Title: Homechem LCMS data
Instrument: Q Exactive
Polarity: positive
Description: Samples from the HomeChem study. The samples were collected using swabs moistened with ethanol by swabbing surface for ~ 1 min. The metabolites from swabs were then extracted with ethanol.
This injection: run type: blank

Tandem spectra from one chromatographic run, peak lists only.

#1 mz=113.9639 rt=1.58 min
(113.9638,38) (108.9584,17) (90.9478,100)

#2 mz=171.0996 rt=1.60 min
(171.0994,100) (148.0183,8) (130.0082,9) (111.0438,6) (89.0710,19)

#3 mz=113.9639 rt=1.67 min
(113.9639,39) (108.9584,18) (90.9478,100)

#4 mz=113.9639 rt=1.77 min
(113.9638,37) (108.9584,18) (90.9478,100)

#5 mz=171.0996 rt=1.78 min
(171.0995,100) (139.0388,9) (125.0598,7) (97.1011,5) (89.0711,13) (88.9526,9)

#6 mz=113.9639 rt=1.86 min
(113.9638,34) (108.9584,18) (90.9478,100)

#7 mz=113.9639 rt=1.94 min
(113.9638,38) (108.9584,20) (90.9478,100)

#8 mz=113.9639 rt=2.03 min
(113.9639,38) (108.9584,17) (91.0575,2) (90.9478,100)

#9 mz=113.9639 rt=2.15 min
(113.9638,37) (108.9584,17) (91.0574,3) (90.9478,100)

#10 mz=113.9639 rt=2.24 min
(113.9638,36) (108.9584,17) (91.0574,3) (90.9478,100)

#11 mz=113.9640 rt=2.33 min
(113.9639,35) (108.9585,17) (91.0574,4) (90.9479,100)

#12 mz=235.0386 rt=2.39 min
(235.0386,25) (205.0404,100)

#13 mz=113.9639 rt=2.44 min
(113.9639,37) (108.9584,19) (91.0575,4) (90.9479,100)

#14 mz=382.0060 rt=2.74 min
(377.0004,24) (358.9895,100) (340.9779,16) (336.9175,2) (222.7574,2) (108.0448,3)

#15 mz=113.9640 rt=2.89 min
(113.9639,38) (108.9585,17) (91.0013,2) (90.9479,100)

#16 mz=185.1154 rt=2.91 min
(185.1151,100) (162.0072,13) (154.0624,8) (153.0548,29) (143.9969,14) (134.0129,4) (125.0596,14) (102.9704,9) (97.9917,3) (84.9600,62)

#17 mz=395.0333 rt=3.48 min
(395.0357,3) (385.0495,100) (370.0251,15) (369.0179,2) (367.0383,65) (364.8831,3) (352.0145,4) (349.0273,7) (203.0038,2) (136.0308,2) (134.1095,2)

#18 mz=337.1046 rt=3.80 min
(337.1041,100) (286.0361,7) (232.1952,6) (172.0833,6) (158.9847,6)

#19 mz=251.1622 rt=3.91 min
(251.1624,100) (193.0837,17) (176.9349,5) (127.0042,5) (123.0805,6) (79.0918,5)

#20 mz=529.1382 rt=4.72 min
(478.5774,5) (348.0755,4) (326.9657,4) (325.0601,71) (307.0494,100) (287.0439,6) (269.0339,79) (251.0229,53) (243.0553,24) (225.0434,59) (207.0332,9) (197.0125,4) (90.9769,4) (84.9599,8)

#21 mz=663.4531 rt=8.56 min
(663.4526,10) (607.3915,36) (551.3288,49) (495.2661,100) (439.2035,74) (383.1409,55) (327.0782,33)

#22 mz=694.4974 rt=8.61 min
(663.4545,30) (607.4814,7) (607.3907,47) (551.3261,43) (495.2659,100) (439.2043,49) (383.6830,5) (383.1405,22) (327.0786,12) (250.1096,4) (99.9735,4) (85.0110,4)

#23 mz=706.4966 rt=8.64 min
(663.4542,27) (607.3913,36) (551.3292,41) (495.2662,100) (439.2637,3) (439.2037,59) (383.1414,31) (327.0779,12)

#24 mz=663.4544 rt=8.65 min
(663.4539,7) (607.3913,28) (551.3285,43) (495.2662,100) (439.2035,68) (383.1410,48) (327.0782,27) (251.0465,2)

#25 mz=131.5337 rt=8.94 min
(116.9722,7) (115.9641,27) (111.0203,3) (106.0150,2) (100.0141,2) (97.0097,56) (88.0044,100) (78.9991,5)

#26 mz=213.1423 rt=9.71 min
(213.1420,100) (197.1102,9) (195.1313,27) (179.1001,5) (162.9932,4) (147.0220,3) (145.0430,46) (133.8343,3) (131.0273,6) (129.0481,31) (83.8796,3)

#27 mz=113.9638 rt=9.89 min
(113.9638,41) (108.9584,16) (90.9478,100)
